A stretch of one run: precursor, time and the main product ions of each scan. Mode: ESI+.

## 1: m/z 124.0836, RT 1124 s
ProductMz    Height
-------------------
  80.0491       3.7
  83.0606       5.3
 108.0447       7.3
 122.0963      31.0
 124.0872     100.0

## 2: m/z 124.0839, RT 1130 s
ProductMz    Height
-------------------
  83.0603       5.0
 108.0438       4.2
 122.0966      33.5
 124.0870     100.0

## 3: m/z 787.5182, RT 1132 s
ProductMz    Height
-------------------
 650.4367       5.5
 787.5167     100.0

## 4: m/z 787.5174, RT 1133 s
ProductMz    Height
-------------------
 650.4412       4.4
 787.5165     100.0

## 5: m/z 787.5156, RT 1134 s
ProductMz    Height
-------------------
 650.4422       4.6
 651.4454       2.5
 787.5176     100.0

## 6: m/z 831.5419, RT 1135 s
ProductMz    Height
-------------------
 831.5427     100.0

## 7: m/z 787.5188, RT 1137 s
ProductMz    Height
-------------------
 650.4379      13.6
 651.4418       5.1
 787.5182     100.0

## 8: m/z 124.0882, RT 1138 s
ProductMz    Height
-------------------
  83.0604       5.1
 122.0967      44.6
 124.0871     100.0

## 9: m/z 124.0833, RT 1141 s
ProductMz    Height
-------------------
  82.0651      10.1
  83.0609      13.6
 108.0437      14.9
 122.0968     100.0

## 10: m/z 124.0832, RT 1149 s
ProductMz    Height
-------------------
  83.0600       4.7
 106.0653       4.5
 122.0968      39.6
 124.0872     100.0

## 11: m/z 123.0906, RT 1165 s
ProductMz    Height
-------------------
  82.0644       5.5
  83.0602       6.3
 106.0650       8.8
 123.0919     100.0

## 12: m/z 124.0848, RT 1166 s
ProductMz    Height
-------------------
  82.0653       3.4
  83.0606       6.9
 108.0443       6.0
 122.0965      35.4
 124.0873     100.0

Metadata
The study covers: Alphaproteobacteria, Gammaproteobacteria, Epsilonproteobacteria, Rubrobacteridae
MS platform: maXis
Preparation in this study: Cultures (100 mL, mostly ASW/HD 1:10) grown 3-5 days; biomass extracted with acetone, reconstituted in acetonitrile; UPLC C18 column, positive ESI, Bruker maXis HD QToF, data-dependent MS/MS.
Study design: Sixty difficult-to-grow marine and terrestrial bacterial strains from four phyla were cultivated and their intracellular metabolomes profiled by LC-MS/MS. The aim was to compare metabolic potential across strains and phyla and pre-select promising producers of novel natural products. The design has one extract per strain and no treatment groups.
Material: bacterial cells
Method: C18 reversed phase, positive ESI, maXis QToF
Extract: acetone extract of biomass
Dataset: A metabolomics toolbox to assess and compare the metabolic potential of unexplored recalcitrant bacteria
